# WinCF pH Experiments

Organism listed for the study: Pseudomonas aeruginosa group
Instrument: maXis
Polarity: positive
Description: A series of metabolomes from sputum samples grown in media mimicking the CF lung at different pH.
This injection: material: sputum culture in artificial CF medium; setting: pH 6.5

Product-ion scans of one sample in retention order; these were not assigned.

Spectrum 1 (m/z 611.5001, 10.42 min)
117.0964:17 125.0614:14 139.1111:11 142.0454:13 147.1220:12 162.1087:11 164.1067:11 165.1115:10 179.0011:10 195.1751:12 239.2295:12 241.2136:11 244.1772:11 251.2414:11 265.2802:11 268.2982:27 279.2486:11 282.3171:100 283.3157:25 287.3284:11 313.2704:12 316.2198:11 324.3558:12 325.3626:11 354.4103:11 397.3646:11 436.3902:12 477.2957:12 478.4863:11 492.5444:16 496.5378:12 520.5812:11 539.5947:11 608.4214:48 609.0168:12 609.4234:35

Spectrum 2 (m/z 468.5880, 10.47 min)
103.0754:50 104.9874:41 105.0852:43 109.1173:35 121.1285:35 135.0249:45 153.1591:48 184.1024:50 184.2346:46 186.2123:37 200.2314:35 212.2624:33 213.2702:37 214.2730:37 215.1586:46 219.0926:43 226.2862:100 227.2864:39 228.2666:69 229.2657:40 240.3041:62 244.2983:73 245.3069:34 258.3220:67 261.3085:34 272.3431:46 286.3506:42 287.2175:44 308.3784:77 312.3792:37 332.1938:37 349.3452:40 380.3814:38 393.3470:33 463.7903:37

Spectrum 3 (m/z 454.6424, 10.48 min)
452.6633:100 452.7700:5

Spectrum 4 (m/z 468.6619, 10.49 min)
95.1136:11 123.1563:10 132.1420:10 141.1723:10 151.0235:12 163.1286:9 166.2105:10 179.1988:9 226.2361:10 287.2650:15 288.2742:9 326.3916:10 333.3063:8 338.2682:8 356.4229:9 411.8720:13 425.3890:11 450.3438:11 466.5707:8 466.6817:39 468.6651:100

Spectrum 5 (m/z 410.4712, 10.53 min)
105.0800:4 109.1098:3 111.1207:3 112.0362:4 118.1046:5 125.0767:3 158.2006:3 186.2002:14 187.2098:3 200.2217:11 201.2229:4 203.0799:4 214.2377:3 228.2565:7 228.2846:3 240.2905:4 242.2701:8 256.2782:3 269.2125:4 277.2035:3 280.3246:4 284.3158:6 308.1754:3 310.3744:3 312.3563:4 314.1366:4 314.3586:3 321.8788:3 324.2942:5 335.2050:3 336.3612:4 337.3208:5 345.2643:3 354.4109:3 356.3858:3 410.4715:100

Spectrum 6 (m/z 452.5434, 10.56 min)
110.1094:7 111.0542:6 111.1234:8 123.1217:5 135.1242:7 138.1449:5 154.1340:6 156.1842:6 158.1530:6 163.1543:7 184.0809:7 186.2286:9 188.0506:7 195.9250:5 214.2627:5 230.2926:7 233.1718:5 243.3027:5 254.2957:10 257.3157:6 258.2828:6 280.3142:6 281.2769:6 309.3215:5 310.3713:5 388.2963:7 390.3674:5 410.4739:5 416.3589:5 422.5023:5 425.7323:5 434.4515:5 436.5208:14 450.4478:6 450.5430:7 452.5427:100

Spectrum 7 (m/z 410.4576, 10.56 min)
84.8726:10 100.1196:15 119.0966:13 123.1217:14 151.1597:10 154.1290:10 155.0113:10 158.1605:21 159.1721:16 172.1232:9 172.1753:11 182.1092:13 183.1219:13 186.1921:13 187.1977:12 196.2061:8 200.2081:17 214.2249:14 229.2423:10 242.2836:9 243.2996:8 264.2948:21 270.2910:9 271.3018:12 285.3120:11 290.1982:8 294.3307:10 298.3206:14 312.3410:13 340.4019:21 352.4075:9 363.3468:7 393.3699:10 406.1517:8 408.3394:14 410.4583:100

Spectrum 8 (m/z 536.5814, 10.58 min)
160.1816:13 200.8544:16 212.2243:14 237.9777:13 252.3035:10 264.3047:100 265.3050:16 279.2960:15 282.3250:25 282.3549:45 283.3169:14 286.1752:8 314.3175:16 336.3996:13 361.3142:16 367.1646:13 380.4087:11 424.4743:11 479.3088:16 487.5173:20 494.5126:17 500.5432:9 519.5834:9 520.6591:11 520.7053:12 523.6743:8 530.6945:7 533.5790:14 534.6565:18

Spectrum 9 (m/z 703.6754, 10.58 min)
93.0823:10 183.8436:13 184.1006:100 184.1302:13 185.1040:11 186.1020:10 216.9535:9 241.0605:10 255.2422:10 264.2126:8 268.3161:10 332.2993:11 336.3048:10 376.7997:11 455.4027:7 497.4790:9 563.5996:11 565.6686:9 576.5667:11 578.5784:11 593.4825:6 605.6370:8 606.6205:10 633.6542:7 646.4793:9 669.4662:14 701.6790:10

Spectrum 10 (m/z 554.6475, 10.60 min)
63.9063:6 95.1106:8 111.1188:6 112.1480:7 121.1282:6 149.1777:4 168.8478:5 175.1889:4 191.2229:5 193.2406:5 207.2170:7 228.8995:6 255.3039:5 263.3039:7 264.3297:100 265.3340:33 265.9003:8 272.3255:5 280.3261:4 280.9189:5 282.3447:13 283.3511:5 292.3488:5 293.3388:8 300.3603:7 361.4043:7 373.4038:7 440.4700:8 510.6881:5 511.6815:5 518.6267:8 534.6851:5 535.3979:8 541.5058:5 551.7238:5 552.7428:5

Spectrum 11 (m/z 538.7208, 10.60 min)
125.1691:7 167.1806:5 210.9425:5 223.2500:5 231.2637:6 263.3168:5 264.3282:22 277.1795:5 282.3456:15 283.3433:6 284.1738:5 311.3752:5 350.4005:5 368.7698:7 382.4474:7 492.6613:5 493.5597:7 493.5906:8 493.6613:6 495.5580:5 498.5099:5 505.5211:4 515.2945:6 520.7044:21 521.7183:7 525.6673:5 535.6786:5 536.4721:7 536.5347:5 536.7151:7 536.7491:14 538.7219:100

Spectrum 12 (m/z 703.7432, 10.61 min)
93.0852:9 126.0269:6 128.1133:9 132.1363:8 159.1564:6 182.9675:6 184.0232:7 184.1174:100 184.1588:9 185.0251:4 185.1190:13 210.1637:6 226.8228:6 231.1519:7 255.2626:6 280.3062:7 291.2858:6 297.0963:7 313.3463:4 353.4326:5 373.3961:7 517.4766:7 561.5721:7 594.7052:7 598.7214:5 605.6890:6 606.7014:5 650.6706:6 652.6448:5 687.7581:5 687.7946:5 700.7010:5 700.8015:5 700.8962:4 701.6807:6 701.7808:4

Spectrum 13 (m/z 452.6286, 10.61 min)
98.1291:81 130.1487:73 131.0598:58 146.1027:100 151.1926:53 187.0779:53 188.2053:41 208.0248:77 221.1667:71 222.2768:77 230.2913:41 251.9888:57 265.1945:51 282.3469:46 363.2738:75 415.4871:51 447.3814:33 450.6800:35

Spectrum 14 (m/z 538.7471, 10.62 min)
91.0808:3 149.1729:2 194.9091:3 200.1452:2 216.2117:3 231.7833:2 254.3167:3 257.3025:3 282.3548:4 286.0643:3 301.1511:3 402.4129:2 412.4492:3 420.2013:2 454.0510:3 492.1184:3 492.7493:3 493.6832:3 493.7108:7 494.6046:2 494.7063:5 495.6841:2 501.6999:3 520.7335:6 521.7286:6 521.7598:3 536.7653:19 538.7481:100

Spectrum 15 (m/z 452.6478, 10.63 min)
123.1527:3 136.0611:2 137.1695:3 147.1619:4 156.1064:3 196.2269:2 215.8202:2 254.8115:2 255.9458:3 333.3365:2 355.8572:2 389.8264:2 419.3092:2 435.4322:2 439.7863:3 450.3138:4 450.5290:2 452.6501:100

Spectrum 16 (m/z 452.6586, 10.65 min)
97.1205:1 109.1342:3 111.1518:2 121.0990:1 149.1835:2 210.1613:2 261.7989:1 265.8872:1 274.8013:2 327.2808:2 403.9069:2 426.0753:2 434.3391:1 437.4896:2 440.9772:2 450.6666:3 452.6599:100

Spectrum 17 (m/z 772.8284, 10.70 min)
125.1232:15 172.1714:11 175.0918:10 184.1374:11 203.2454:14 223.2445:11 278.2284:24 279.1812:12 280.1884:22 297.1933:19 298.2007:10 299.1996:11 305.2292:11 323.3083:14 335.3275:27 342.4218:10 350.3119:10 351.3425:12 391.4105:17 396.3960:15 424.4098:28 425.4143:12 448.3791:10 480.4927:19 494.7400:22 510.7410:13 522.7678:11 523.7739:12 554.5769:10 555.5944:18 606.7738:10 619.7421:14 627.7423:10 628.7468:11 629.7428:16 772.8310:100

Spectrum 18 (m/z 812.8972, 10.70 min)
99.1197:17 132.1443:14 133.1334:13 184.1366:51 185.1428:15 244.0567:14 261.1653:13 277.2589:16 278.9896:14 279.1798:44 281.1782:26 297.1953:98 298.2030:32 302.2252:13 336.2557:12 337.2643:19 351.2829:16 353.2767:100 354.2737:30 391.3533:17 392.3436:22 410.3500:13 465.4284:14 481.5036:13 482.6931:17 509.7666:13 510.7313:20 511.7328:18 522.7606:19 523.7862:12 554.5950:15 555.5978:23 616.8027:21 616.9142:14 617.8170:22 619.7446:13

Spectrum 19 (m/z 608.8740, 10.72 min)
95.1136:31 124.1470:36 137.1786:58 151.1977:35 177.1721:27 188.8298:27 265.2691:28 273.2290:30 287.0646:30 381.4009:28 438.6874:27 482.6881:25 483.7043:39 486.6668:30 492.7131:41 499.6871:24 506.7427:25 510.7307:34 520.7549:94 521.7604:47 536.7487:25 540.7958:26 553.7443:26 564.7319:26 565.8143:31 605.6694:27 605.7798:31 606.8894:100 608.8740:60

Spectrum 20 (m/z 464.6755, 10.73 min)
120.8442:5 124.1182:5 137.1739:5 141.1870:8 149.1875:5 179.1412:4 187.0935:4 204.1834:6 244.1942:7 251.2598:6 287.8871:7 318.3770:6 348.3278:6 379.3148:5 407.4056:7 418.4632:7 449.0501:5 462.5648:6 462.6699:6 464.6762:100

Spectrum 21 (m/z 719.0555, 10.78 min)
68.9972:11 118.1252:11 127.1260:10 135.1251:10 136.1045:11 157.1587:10 161.1340:12 162.1375:10 177.1690:11 184.1309:15 184.1496:11 237.2990:10 247.2289:10 256.3076:10 438.6505:35 438.7132:11 439.6513:14 453.6759:15 482.6976:12 494.7602:12 509.0622:13 510.7299:16 522.7760:12 526.1960:13 562.0875:10 575.6939:29 576.6985:15 577.7191:47 578.7145:20 682.7075:11 697.0259:10 715.7505:10 715.8961:10 716.7787:14 717.0363:22 719.0560:100

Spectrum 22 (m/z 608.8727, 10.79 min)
99.0188:19 105.0999:18 109.1348:20 116.1070:20 151.0994:19 181.1794:22 196.1608:19 231.2072:21 239.1768:20 256.2249:21 279.2453:19 299.1593:42 355.1884:43 356.1909:18 371.2258:21 419.1373:20 420.1311:21 493.7281:29 510.7313:29 511.7302:22 519.6175:20 520.7574:62 521.7591:26 522.7745:32 538.7722:43 605.6920:36 605.7346:30 605.7889:22 606.6599:27 606.7200:32 606.7856:25 606.8184:24 606.8957:100 608.8740:43

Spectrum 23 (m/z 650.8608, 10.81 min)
95.1169:34 109.1386:31 121.1424:55 124.1241:55 131.9588:32 133.1282:32 135.1802:33 139.1313:39 149.1794:33 151.1992:31 172.1865:41 210.2551:34 263.9189:31 267.2399:34 283.2704:71 305.3373:36 350.3658:31 395.4516:40 453.6641:33 464.6786:40 492.7159:31 503.6786:33 522.7452:39 632.8413:62 633.8488:51 647.7603:42 647.8470:100 648.7592:32 648.8466:60

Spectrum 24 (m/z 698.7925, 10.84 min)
163.1295:6 181.1096:22 207.1338:4 209.1490:15 235.1383:8 253.1555:100 254.1597:12 309.2357:20 310.2381:6 327.2522:15

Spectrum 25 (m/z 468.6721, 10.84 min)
95.1174:10 104.0936:8 107.1193:9 125.1257:7 156.1894:12 158.1526:8 178.1923:11 201.1660:8 262.2176:7 317.2709:7 344.3426:9 363.3394:9 369.7761:8 390.1515:8 395.4276:10 452.6554:7 465.0006:8 465.6811:11 465.7769:7 466.6915:59 466.7711:7 468.6714:100

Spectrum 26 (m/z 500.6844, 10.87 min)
95.1171:13 124.1288:10 133.1111:18 146.0805:13 147.1686:14 162.8115:15 175.2002:11 182.2111:11 182.9768:10 209.0408:9 213.2355:9 214.2412:12 232.2088:9 260.2119:10 273.2478:9 319.3274:11 431.4660:8 458.5074:10 462.6508:8 479.7062:11 497.7138:54 498.5593:10 498.6749:21 498.7202:37 500.6856:100

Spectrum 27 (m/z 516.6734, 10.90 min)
105.1062:15 124.1217:10 132.1391:10 143.1486:8 171.9929:8 175.2043:12 177.1254:8 230.1724:10 241.2270:8 249.2658:10 251.2346:10 257.2769:15 261.1917:8 363.4102:12 433.3667:8 473.4172:11 477.5605:18 495.7102:10 499.6600:8 501.6542:10 506.3676:12 513.6051:10 513.6874:26 513.7280:27 513.8890:8 514.5734:8 514.6934:100 516.6776:42

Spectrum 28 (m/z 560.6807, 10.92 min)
65.0929:4 124.1247:3 136.1278:3 227.1673:3 227.2153:4 244.3076:4 269.2716:4 269.3271:3 297.2604:3 307.2423:3 307.3817:4 327.3086:4 401.3211:4 434.4627:4 482.4694:3 499.6065:4 515.7145:4 516.6800:3 522.7264:4 537.0932:3 542.6582:3 548.7159:3 553.2941:3 557.6847:4 557.7596:4 558.6147:3 558.6700:4 558.7056:5 558.7371:5 560.6783:100

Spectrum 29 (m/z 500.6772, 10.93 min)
92.0863:8 105.1023:8 126.1664:8 133.1056:21 134.1126:8 135.0444:10 147.1567:10 161.1819:8 201.0355:8 214.1884:8 215.2021:7 233.2091:9 257.2083:8 273.3421:7 361.4178:7 373.9868:7 385.4034:7 479.6967:9 480.1707:7 480.6601:8 480.7161:8 497.7092:45 498.5529:14 498.6690:30 498.7113:32 500.6784:100

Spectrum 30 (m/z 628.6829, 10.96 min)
111.1455:4 115.1230:7 137.1422:6 147.1627:7 167.1641:5 189.1800:4 189.2210:5 194.1895:5 198.1184:5 207.1830:6 275.2496:5 293.2677:4 313.3698:5 316.2894:4 351.4143:4 392.4773:5 421.9566:5 465.5543:6 489.1654:6 492.7072:5 494.6742:6 501.3591:6 510.7197:5 520.7248:4 521.7535:8 527.0729:5 560.6742:100 561.6851:30 562.6875:7 563.7048:5 564.1212:5 572.7672:5 590.6718:5 626.1380:5 626.7580:6

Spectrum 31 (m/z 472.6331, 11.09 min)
107.1160:54 109.1066:34 116.1079:39 124.1350:48 149.0565:39 186.2346:34 189.1736:46 191.2410:34 191.9592:34 261.2059:52 288.2726:50 302.9737:56 335.4034:43 355.2747:38 355.3946:52 360.4121:40 379.3723:37 388.3232:39 414.4897:66 427.4283:38 429.3088:60 441.7851:44 469.4208:53 469.5070:38 469.6761:70 470.2611:34 470.4702:36 470.5285:100 470.5575:46 470.6647:60 470.8710:65

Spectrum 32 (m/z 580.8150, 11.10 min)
109.1336:31 111.1512:23 112.8513:31 123.1525:47 145.1766:23 255.1196:30 269.3333:38 309.3257:28 311.2589:24 335.3015:23 433.8065:27 464.6773:26 478.6711:26 492.6997:100 492.8371:28 493.7104:37 494.3080:23 494.7069:26 511.7169:28 512.4935:24 520.7473:57 521.7468:35 522.7562:35 523.7554:29 525.6927:23 537.7589:22 539.7802:23 565.9947:25 577.7432:23 577.8381:24 578.6995:44 578.8304:76

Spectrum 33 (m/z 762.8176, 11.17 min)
125.1081:12 133.1246:10 159.0135:11 160.1235:12 161.1289:16 167.8419:9 177.0945:10 184.1281:100 186.1663:10 271.2643:11 313.3697:10 369.4578:9 447.4433:10 466.6775:13 467.7095:10 477.5179:11 477.7482:10 482.6716:15 483.6751:11 494.5012:13 509.7459:11 510.7114:11 512.7983:10 520.6664:10 522.7559:14 523.7422:11 524.7802:10 551.7758:9 562.5975:10 650.6648:14 651.6707:9 759.7953:20 759.8342:12 760.8530:21 761.0795:11 762.8198:68

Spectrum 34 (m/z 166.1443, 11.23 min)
96.0946:6 103.0847:5 107.0933:32 108.0976:6 109.1112:10 110.0890:4 120.1135:6 121.1091:10 123.1200:13 124.0055:7 124.1231:100 125.1015:4 125.1252:16 146.1263:5 147.0916:5 151.1507:8

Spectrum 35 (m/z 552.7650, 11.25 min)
109.1349:10 154.1457:10 226.2809:9 236.9090:11 283.3487:16 308.3429:10 311.3848:25 342.2786:11 464.6533:22 478.6902:10 492.6897:42 493.6988:40 497.7234:9 506.7099:9 510.7127:20 511.7128:18 532.7010:11 534.7197:34 535.7210:23 550.6779:17 550.7864:100 550.8497:14 552.7711:66

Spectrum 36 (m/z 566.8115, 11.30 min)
95.1159:31 120.8436:32 132.0641:26 137.1523:26 149.1820:24 173.1900:25 226.1319:29 254.7785:24 337.4037:30 394.3910:27 437.6532:24 440.6530:27 464.6708:27 467.5490:29 482.6989:23 492.7234:37 506.7393:60 507.7275:25 507.8016:27 509.7433:28 510.7240:34 511.7418:47 520.7480:100 520.7925:29 547.7837:26 563.7256:37 564.8016:58 564.8369:31 566.8080:69

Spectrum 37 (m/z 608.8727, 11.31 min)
100.1097:27 123.0787:23 125.1074:27 131.1085:24 173.1822:24 221.1607:26 225.2031:24 241.2350:24 277.3113:32 282.2831:23 355.1855:25 448.5341:30 455.3517:23 483.7059:24 492.7183:71 494.7461:27 520.7545:100 521.7576:63 538.7761:43 545.7842:23 547.7833:25 552.7609:24 589.7192:23 593.8397:23 605.7883:25 606.7956:53 606.8838:60

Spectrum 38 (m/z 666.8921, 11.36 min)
133.1328:46 135.1742:29 142.1776:29 145.1780:34 155.1808:39 163.1365:57 184.1761:28 214.1756:29 247.3029:35 252.0246:28 283.2898:29 290.0729:30 466.7115:53 482.7113:30 483.7237:29 508.7719:29 509.8039:28 510.7581:100 511.7505:51 512.7668:29 522.7911:27 534.9863:28 538.7961:28 618.8484:28 628.8421:49 630.8609:40 631.8589:35 649.8832:30 650.0125:29 662.9003:27 663.0436:26 663.7250:29 664.0069:43 664.8572:36

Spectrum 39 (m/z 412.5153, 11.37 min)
119.1292:88 123.1290:69 125.1226:88 144.1906:71 147.1734:68 150.9773:53 172.1432:68 174.1551:73 181.9491:100 187.1673:55 188.2133:80 231.1760:56 261.9659:63 278.8438:55 289.7078:93 291.3039:77 308.2771:61 311.3006:65 313.2928:85 340.2827:71 353.7974:64 371.3625:55 394.3357:83 400.7338:72

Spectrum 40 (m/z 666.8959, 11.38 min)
121.1482:37 124.0862:31 149.1870:32 158.1799:39 260.0674:40 391.4628:31 424.3842:34 459.9042:36 466.7132:62 467.7240:76 482.7244:100 483.7285:36 493.7348:32 510.7524:90 511.7657:93 512.7578:38 520.7855:41 523.7980:32 606.8179:32 608.7835:32 618.8553:37 628.8583:32 630.3149:36 630.8469:81 631.8868:31 648.8860:35 663.0001:42 664.0058:70 664.8123:61 665.0221:74
